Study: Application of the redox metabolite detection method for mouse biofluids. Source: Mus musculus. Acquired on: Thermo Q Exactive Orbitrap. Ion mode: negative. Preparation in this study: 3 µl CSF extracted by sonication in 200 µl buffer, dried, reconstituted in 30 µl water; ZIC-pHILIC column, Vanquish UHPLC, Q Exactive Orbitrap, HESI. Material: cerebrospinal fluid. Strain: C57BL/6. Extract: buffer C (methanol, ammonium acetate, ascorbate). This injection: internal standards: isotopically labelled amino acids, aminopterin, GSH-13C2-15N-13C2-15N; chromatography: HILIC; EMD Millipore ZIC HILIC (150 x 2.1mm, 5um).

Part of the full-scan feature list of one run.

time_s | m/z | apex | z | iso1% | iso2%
254 | 253.145 | 1.9e4 | - | - | -
255 | 220.147 | 3.1e4 | - | - | -
255 | 243.012 | 2.5e4 | - | - | -
255 | 201.997 | 1.9e4 | - | - | -
257 | 180.989 | 2.1e4 | - | - | -
257 | 162.013 | 2.0e4 | - | - | -
257 | 149.046 | 2.0e4 | - | - | -
258 | 221.030 | 5.4e4 | - | - | -
258 | 455.159 | 3.3e4 | - | - | -
258 | 515.196 | 2.6e4 | - | - | -
258 | 139.001 | 2.1e4 | - | - | -
260 | 101.061 | 1.7e5 | - | - | -
260 | 99.009 | 1.6e5 | - | - | -
260 | 71.014 | 1.4e5 | - | - | -
260 | 110.976 | 9.4e4 | - | - | -
260 | 250.979 | 3.4e4 | - | - | -
260 | 241.145 | 2.9e4 | - | - | -
260 | 152.981 | 2.9e4 | - | - | -
260 | 277.145 | 2.7e4 | - | - | -
260 | 134.865 | 2.3e4 | - | - | -
260 | 221.155 | 2.3e4 | - | - | -
260 | 244.966 | 1.9e4 | - | - | -
260 | 126.020 | 1.9e4 | - | - | -
261 | 379.016 | 9.2e4 | - | - | -
261 | 80.965 | 1.5e5 | - | - | -
261 | 90.028 | 3.0e4 | - | - | -
261 | 501.180 | 2.5e4 | - | - | -
261 | 112.988 | 1.8e4 | - | - | -
263 | 96.977 | 1.2e5 | - | - | -
263 | 219.107 | 4.9e4 | - | - | -
263 | 169.087 | 4.2e4 | - | - | -
263 | 93.019 | 4.2e4 | - | - | -
263 | 240.086 | 2.2e4 | - | - | -
263 | 151.077 | 2.1e4 | - | - | -
263 | 227.129 | 1.9e4 | - | - | -
263 | 184.961 | 1.8e4 | - | - | -
264 | 210.986 | 7.9e4 | - | - | -
264 | 157.051 | 2.6e4 | - | - | -
264 | 316.951 | 2.3e4 | - | - | -
265 | 477.052 | 3.5e4 | 1 | 32 | -
266 | 191.108 | 2.7e4 | - | - | -
266 | 221.182 | 2.5e4 | - | - | -
266 | 339.327 | 2.1e4 | - | - | -
266 | 269.030 | 1.9e4 | - | - | -
267 | 116.035 | 2.7e4 | - | - | -
267 | 112.012 | 2.1e4 | - | - | -
269 | 93.019 | 3.4e4 | - | - | -
269 | 223.134 | 2.1e4 | - | - | -
269 | 94.977 | 2.0e4 | - | - | -
270 | 288.044 | 2.7e4 | - | - | -
270 | 96.970 | 2.3e4 | - | - | -
270 | 213.143 | 2.2e4 | - | - | -
270 | 170.010 | 1.9e4 | - | - | -
270 | 136.033 | 1.8e4 | - | - | -
272 | 394.965 | 1.2e5 | - | - | -
272 | 96.977 | 1.1e5 | - | - | -
272 | 144.111 | 6.8e4 | - | - | -
272 | 227.020 | 3.9e4 | - | - | -
272 | 169.087 | 3.6e4 | - | - | -
272 | 232.925 | 3.4e4 | - | - | -
272 | 372.971 | 3.3e4 | - | - | -
272 | 309.023 | 3.3e4 | - | - | -
272 | 259.046 | 2.6e4 | - | - | -
272 | 151.004 | 2.5e4 | - | - | -
272 | 72.993 | 2.3e4 | - | - | -
272 | 141.056 | 1.8e4 | - | - | -
273 | 313.165 | 3.0e4 | - | - | -
273 | 350.037 | 2.3e4 | - | - | -
273 | 125.024 | 2.3e4 | - | - | -
273 | 112.999 | 2.0e4 | - | - | -
274 | 243.051 | 7.7e4 | 1 | 16 | -
274 | 360.888 | 2.6e4 | - | - | -
275 | 99.009 | 1.6e5 | - | - | -
275 | 144.976 | 2.4e4 | - | - | -
275 | 316.951 | 2.3e4 | - | - | -
275 | 169.014 | 1.8e4 | - | - | -
276 | 142.015 | 2.5e4 | - | - | -
276 | 96.009 | 2.3e4 | - | - | -
276 | 163.077 | 2.1e4 | - | - | -
276 | 221.155 | 1.8e4 | - | - | -
278 | 134.048 | 4.3e4 | - | - | -
278 | 94.977 | 2.1e4 | - | - | -
279 | 130.051 | 3.8e4 | - | - | -
279 | 312.914 | 2.4e4 | - | - | -
281 | 257.982 | 4.2e4 | - | - | -
281 | 260.929 | 2.4e4 | - | - | -
281 | 268.236 | 2.3e4 | - | - | -
281 | 294.135 | 2.2e4 | - | - | -
281 | 222.915 | 2.1e4 | - | - | -
281 | 293.143 | 1.9e4 | - | - | -
281 | 297.280 | 1.9e4 | - | - | -
281 | 197.155 | 1.8e4 | - | - | -
281 | 252.073 | 1.8e4 | - | - | -
282 | 166.018 | 5.4e4 | - | - | -
282 | 249.171 | 2.1e4 | - | - | -
284 | 112.052 | 7.2e4 | - | - | -
284 | 213.015 | 2.1e4 | - | - | -
284 | 297.917 | 1.9e4 | - | - | -
284 | 347.043 | 1.8e4 | - | - | -
285 | 133.087 | 4.9e4 | - | - | -
285 | 201.113 | 2.4e4 | - | - | -
285 | 166.023 | 2.1e4 | - | - | -
285 | 159.103 | 1.9e4 | - | - | -
287 | 181.051 | 1.1e5 | - | - | -
287 | 114.020 | 3.7e4 | - | - | -
287 | 94.977 | 2.6e4 | - | - | -
287 | 310.878 | 2.3e4 | - | - | -
287 | 77.970 | 2.0e4 | - | - | -
287 | 167.038 | 1.8e4 | - | - | -
288 | 394.965 | 7.3e4 | - | - | -
288 | 232.925 | 3.8e4 | - | - | -
288 | 125.061 | 2.4e4 | - | - | -
290 | 146.966 | 2.3e4 | - | - | -
291 | 198.004 | 2.5e4 | - | - | -
291 | 112.004 | 1.8e4 | - | - | -
293 | 164.072 | 1.7e5 | - | - | -
293 | 257.982 | 4.3e4 | - | - | -
293 | 219.051 | 3.3e4 | - | - | -
293 | 305.037 | 2.2e4 | - | - | -
293 | 156.075 | 2.2e4 | - | - | -
293 | 312.914 | 1.8e4 | - | - | -
294 | 306.058 | 4.8e4 | - | - | -
294 | 133.014 | 2.9e4 | - | - | -
294 | 283.256 | 2.9e4 | - | - | -
294 | 131.024 | 2.3e4 | - | - | -
294 | 170.082 | 1.9e4 | - | - | -
296 | 394.966 | 1.4e5 | - | - | -
296 | 114.020 | 5.5e4 | - | - | -
296 | 243.062 | 4.6e4 | - | - | -
296 | 251.096 | 2.0e4 | - | - | -
296 | 173.046 | 1.8e4 | - | - | -
297 | 173.096 | 4.5e4 | - | - | -
297 | 142.051 | 2.1e4 | - | - | -
297 | 123.009 | 1.9e4 | - | - | -
299 | 265.044 | 3.6e4 | - | - | -
299 | 167.038 | 2.3e4 | - | - | -
299 | 212.075 | 1.8e4 | - | - | -
300 | 280.903 | 2.6e4 | - | - | -
300 | 201.113 | 2.0e4 | - | - | -
302 | 394.966 | 9.1e4 | - | - | -
302 | 220.147 | 3.9e4 | - | - | -
302 | 134.047 | 3.7e4 | - | - | -
303 | 245.078 | 3.4e4 | - | - | -
303 | 180.989 | 2.2e4 | - | - | -
303 | 282.911 | 2.0e4 | - | - | -
305 | 299.044 | 2.2e4 | - | - | -
305 | 221.118 | 2.1e4 | - | - | -
306 | 96.977 | 1.1e5 | - | - | -
306 | 133.066 | 2.7e4 | - | - | -
306 | 93.019 | 2.6e4 | - | - | -
306 | 146.046 | 2.2e4 | - | - | -
306 | 112.999 | 1.8e4 | - | - | -
308 | 320.896 | 4.7e4 | - | - | -
308 | 92.025 | 2.5e4 | - | - | -
308 | 153.092 | 2.4e4 | - | - | -
308 | 184.961 | 2.4e4 | - | - | -
308 | 112.004 | 2.2e4 | - | - | -
308 | 88.988 | 1.9e4 | - | - | -
309 | 103.040 | 1.2e5 | - | - | -
309 | 160.062 | 3.1e4 | - | - | -
309 | 138.942 | 2.0e4 | - | - | -
309 | 265.164 | 1.9e4 | - | - | -
309 | 123.009 | 1.8e4 | - | - | -
311 | 128.035 | 1.7e5 | - | - | -
311 | 91.040 | 3.3e4 | - | - | -
313 | 213.143 | 2.0e4 | - | - | -
313 | 74.994 | 1.9e4 | - | - | -
314 | 89.021 | 5.6e4 | - | - | -
314 | 220.936 | 4.6e4 | - | - | -
314 | 100.040 | 2.6e4 | - | - | -
314 | 199.098 | 2.6e4 | - | - | -
314 | 112.004 | 2.1e4 | - | - | -
314 | 151.077 | 2.1e4 | - | - | -
314 | 126.092 | 2.1e4 | - | - | -
314 | 138.056 | 1.9e4 | - | - | -
314 | 212.075 | 1.8e4 | - | - | -
316 | 350.110 | 2.9e4 | - | - | -
316 | 125.900 | 2.7e4 | - | - | -
316 | 253.031 | 2.4e4 | - | - | -
316 | 310.878 | 2.3e4 | - | - | -
316 | 225.150 | 2.1e4 | - | - | -
316 | 197.958 | 2.0e4 | - | - | -
316 | 238.128 | 2.0e4 | - | - | -
316 | 157.013 | 1.9e4 | - | - | -
317 | 334.896 | 3.1e4 | - | - | -
317 | 257.925 | 2.4e4 | - | - | -
317 | 233.191 | 2.3e4 | - | - | -
317 | 86.025 | 2.2e4 | - | - | -
317 | 421.227 | 1.9e4 | - | - | -
317 | 105.056 | 1.8e4 | - | - | -
317 | 206.047 | 1.8e4 | - | - | -
319 | 245.030 | 7.7e4 | - | - | -
319 | 157.051 | 2.2e4 | - | - | -
319 | 151.051 | 1.8e4 | - | - | -
320 | 166.066 | 2.2e4 | - | - | -
320 | 141.056 | 2.1e4 | - | - | -
320 | 112.040 | 2.1e4 | - | - | -
320 | 191.108 | 2.0e4 | - | - | -
320 | 130.051 | 1.8e4 | - | - | -
320 | 173.118 | 1.8e4 | - | - | -
322 | 294.904 | 4.3e4 | - | - | -
322 | 252.994 | 3.1e4 | - | - | -
322 | 293.997 | 2.6e4 | - | - | -
322 | 89.029 | 2.3e4 | - | - | -
322 | 132.930 | 2.0e4 | - | - | -
323 | 137.105 | 1.5e5 | - | - | -
323 | 236.096 | 1.9e4 | - | - | -
323 | 212.075 | 1.9e4 | - | - | -
325 | 244.906 | 3.8e4 | - | - | -
325 | 221.182 | 3.4e4 | - | - | -
325 | 126.020 | 3.1e4 | - | - | -
325 | 155.072 | 2.4e4 | - | - | -
325 | 159.066 | 2.2e4 | - | - | -
325 | 187.061 | 2.1e4 | - | - | -
326 | 133.066 | 2.6e4 | - | - | -
326 | 93.019 | 2.1e4 | - | - | -
328 | 159.103 | 2.2e4 | - | - | -
328 | 341.196 | 2.0e4 | - | - | -
329 | 306.986 | 3.5e4 | - | - | -
329 | 91.029 | 7.3e4 | - | - | -
329 | 89.027 | 6.9e4 | - | - | -
329 | 257.981 | 5.3e4 | - | - | -
329 | 142.015 | 2.4e4 | - | - | -
329 | 115.021 | 2.2e4 | - | - | -
329 | 141.056 | 1.9e4 | - | - | -
329 | 184.961 | 1.8e4 | - | - | -
331 | 96.978 | 7.3e4 | - | - | -
331 | 207.051 | 3.2e4 | - | - | -
331 | 103.015 | 3.0e4 | - | - | -
331 | 165.997 | 2.4e4 | - | - | -
331 | 253.031 | 2.2e4 | - | - | -
331 | 86.025 | 1.8e4 | - | - | -
331 | 170.010 | 1.8e4 | - | - | -
331 | 125.061 | 1.8e4 | - | - | -
331 | 74.025 | 1.8e4 | - | - | -
331 | 123.009 | 1.8e4 | - | - | -
332 | 193.072 | 8.4e4 | - | - | -
332 | 127.040 | 2.6e4 | - | - | -
332 | 166.066 | 2.1e4 | - | - | -
332 | 125.024 | 1.9e4 | - | - | -
334 | 257.981 | 1.2e5 | - | - | -
334 | 306.985 | 8.5e4 | - | - | -
334 | 188.045 | 7.5e4 | - | - | -
334 | 89.022 | 6.4e4 | - | - | -
334 | 221.012 | 3.9e4 | - | - | -
334 | 220.147 | 2.9e4 | - | - | -
334 | 125.097 | 2.3e4 | - | - | -
334 | 270.943 | 1.9e4 | - | - | -
334 | 490.412 | 1.8e4 | - | - | -
335 | 146.025 | 5.9e4 | - | - | -
335 | 222.915 | 3.0e4 | - | - | -
335 | 125.900 | 2.8e4 | - | - | -
335 | 155.023 | 2.1e4 | - | - | -
335 | 262.153 | 1.9e4 | - | - | -
335 | 253.093 | 1.9e4 | - | - | -
335 | 80.012 | 1.8e4 | - | - | -
337 | 130.087 | 1.4e5 | - | - | -
337 | 134.047 | 2.8e4 | - | - | -
337 | 94.993 | 2.2e4 | - | - | -
337 | 111.045 | 2.0e4 | - | - | -
337 | 223.077 | 1.9e4 | - | - | -
338 | 155.002 | 7.6e4 | - | - | -
338 | 165.997 | 2.4e4 | - | - | -
338 | 294.135 | 1.8e4 | - | - | -
340 | 204.971 | 3.1e4 | - | - | -
340 | 93.019 | 1.8e4 | - | - | -
340 | 318.966 | 1.8e4 | - | - | -
341 | 136.101 | 1.9e4 | - | - | -
343 | 289.037 | 1.6e5 | 1 | 8 | -
343 | 199.012 | 4.5e4 | - | - | -
343 | 152.989 | 3.8e4 | - | - | -
343 | 426.937 | 3.1e4 | - | - | -
343 | 288.053 | 2.8e4 | - | - | -
343 | 96.009 | 2.1e4 | - | - | -
343 | 341.196 | 1.9e4 | - | - | -
344 | 232.925 | 3.0e4 | - | - | -
344 | 221.182 | 2.1e4 | - | - | -
344 | 89.029 | 1.8e4 | - | - | -
346 | 134.047 | 3.6e4 | - | - | -
346 | 137.024 | 3.2e4 | - | - | -
346 | 223.134 | 2.2e4 | - | - | -
346 | 213.143 | 2.0e4 | - | - | -
346 | 223.077 | 2.0e4 | - | - | -
349 | 159.103 | 1.8e4 | - | - | -
352 | 290.041 | 2.1e4 | - | - | -
352 | 236.979 | 1.9e4 | - | - | -
352 | 130.931 | 1.8e4 | - | - | -
353 | 306.986 | 9.2e4 | - | - | -
353 | 182.989 | 4.5e4 | - | - | -
353 | 426.938 | 1.8e4 | - | - | -
355 | 134.047 | 2.7e4 | - | - | -
355 | 130.993 | 2.5e4 | - | - | -
355 | 258.945 | 2.4e4 | - | - | -
355 | 145.087 | 1.9e4 | - | - | -
356 | 267.073 | 4.4e4 | - | - | -
356 | 141.056 | 2.4e4 | - | - | -
356 | 265.164 | 2.0e4 | - | - | -
358 | 256.020 | 5.3e4 | - | - | -
358 | 156.030 | 3.6e4 | - | - | -
358 | 274.978 | 2.6e4 | - | - | -
359 | 200.020 | 8.6e4 | - | - | -
359 | 288.041 | 7.1e4 | - | - | -
359 | 298.943 | 6.5e4 | - | - | -
359 | 124.988 | 5.3e4 | - | - | -
359 | 457.175 | 5.3e4 | - | - | -
359 | 152.989 | 3.9e4 | - | - | -
359 | 365.056 | 3.5e4 | - | - | -
359 | 224.083 | 3.3e4 | - | - | -
359 | 119.035 | 2.9e4 | - | - | -
359 | 370.012 | 2.7e4 | - | - | -
359 | 346.964 | 2.5e4 | - | - | -
359 | 207.012 | 1.9e4 | - | - | -
359 | 151.077 | 1.8e4 | - | - | -
359 | 192.973 | 1.8e4 | - | - | -
361 | 216.015 | 8.3e4 | - | - | -
361 | 100.004 | 4.7e4 | - | - | -
361 | 330.969 | 3.7e4 | - | - | -
361 | 223.134 | 3.0e4 | - | - | -
361 | 96.009 | 2.1e4 | - | - | -
361 | 165.997 | 2.0e4 | - | - | -
361 | 288.958 | 1.9e4 | - | - | -
361 | 125.024 | 1.9e4 | - | - | -
361 | 221.155 | 1.9e4 | - | - | -
361 | 354.930 | 1.8e4 | - | - | -
362 | 194.991 | 1.5e5 | - | - | -
362 | 354.960 | 3.8e4 | - | - | -
362 | 129.024 | 3.5e4 | - | - | -
362 | 326.997 | 2.1e4 | - | - | -
362 | 173.082 | 2.1e4 | - | - | -
362 | 263.016 | 2.1e4 | - | - | -
362 | 155.022 | 1.9e4 | - | - | -
364 | 193.009 | 4.7e4 | - | - | -
364 | 134.047 | 2.8e4 | - | - | -
364 | 197.155 | 2.0e4 | - | - | -
364 | 142.015 | 1.9e4 | - | - | -
364 | 400.034 | 1.8e4 | - | - | -
364 | 199.134 | 1.8e4 | - | - | -
364 | 466.946 | 1.8e4 | - | - | -
365 | 565.008 | 5.0e4 | 1 | 25 | -
365 | 287.005 | 4.2e4 | - | - | -
365 | 253.031 | 3.9e4 | - | - | -
365 | 392.048 | 3.7e4 | - | - | -
365 | 386.035 | 3.0e4 | - | - | -
365 | 123.008 | 2.3e4 | - | - | -
367 | 255.012 | 6.6e4 | - | - | -
367 | 151.001 | 4.7e4 | - | - | -
367 | 129.014 | 4.0e4 | - | - | -
367 | 373.023 | 3.8e4 | - | - | -
367 | 136.975 | 3.8e4 | - | - | -
367 | 86.033 | 3.6e4 | - | - | -
367 | 159.015 | 3.1e4 | - | - | -
367 | 233.007 | 3.0e4 | - | - | -
367 | 298.943 | 3.0e4 | - | - | -
367 | 264.997 | 2.6e4 | - | - | -
367 | 518.215 | 2.2e4 | - | - | -
367 | 256.992 | 2.2e4 | - | - | -
367 | 429.152 | 2.1e4 | - | - | -
367 | 176.028 | 2.0e4 | - | - | -
367 | 198.005 | 2.0e4 | - | - | -
367 | 368.996 | 1.8e4 | - | - | -
368 | 306.985 | 3.0e4 | - | - | -
368 | 325.018 | 8.9e4 | 1 | 11 | -
368 | 251.017 | 7.9e4 | - | - | -
368 | 234.984 | 5.1e4 | - | - | -
368 | 129.024 | 4.2e4 | - | - | -
368 | 531.227 | 3.2e4 | - | - | -
368 | 382.063 | 2.8e4 | - | - | -
368 | 112.004 | 2.6e4 | - | - | -
368 | 148.044 | 2.5e4 | - | - | -
368 | 313.004 | 2.5e4 | - | - | -
368 | 469.010 | 2.4e4 | - | - | -
368 | 257.981 | 1.8e4 | - | - | -
368 | 219.015 | 1.8e4 | - | - | -
370 | 181.012 | 8.6e4 | - | - | -
370 | 308.987 | 8.5e4 | 1 | 10 | -
370 | 124.988 | 7.1e4 | - | - | -
371 | 234.034 | 1.1e5 | - | - | -
371 | 112.012 | 6.6e4 | - | - | -
371 | 118.015 | 5.7e4 | - | - | -
371 | 166.996 | 2.8e4 | - | - | -
371 | 164.028 | 2.2e4 | - | - | -
373 | 451.011 | 4.5e4 | - | - | -
373 | 365.011 | 2.7e4 | - | - | -
373 | 270.102 | 2.6e4 | - | - | -
373 | 127.040 | 2.3e4 | - | - | -
373 | 123.056 | 1.8e4 | - | - | -
374 | 321.047 | 6.1e4 | 1 | 24 | -
374 | 255.019 | 1.5e5 | - | - | -
374 | 189.004 | 1.1e5 | - | - | -
374 | 337.042 | 8.0e4 | - | - | -
374 | 141.017 | 6.4e4 | - | - | -
374 | 517.211 | 5.8e4 | - | - | -
374 | 132.982 | 5.8e4 | - | - | -
374 | 72.993 | 5.6e4 | - | - | -
374 | 99.007 | 5.5e4 | - | - | -
374 | 208.986 | 5.4e4 | - | - | -
374 | 100.012 | 4.6e4 | - | - | -
374 | 174.993 | 3.6e4 | - | - | -
374 | 142.015 | 3.5e4 | - | - | -
374 | 211.022 | 3.3e4 | - | - | -
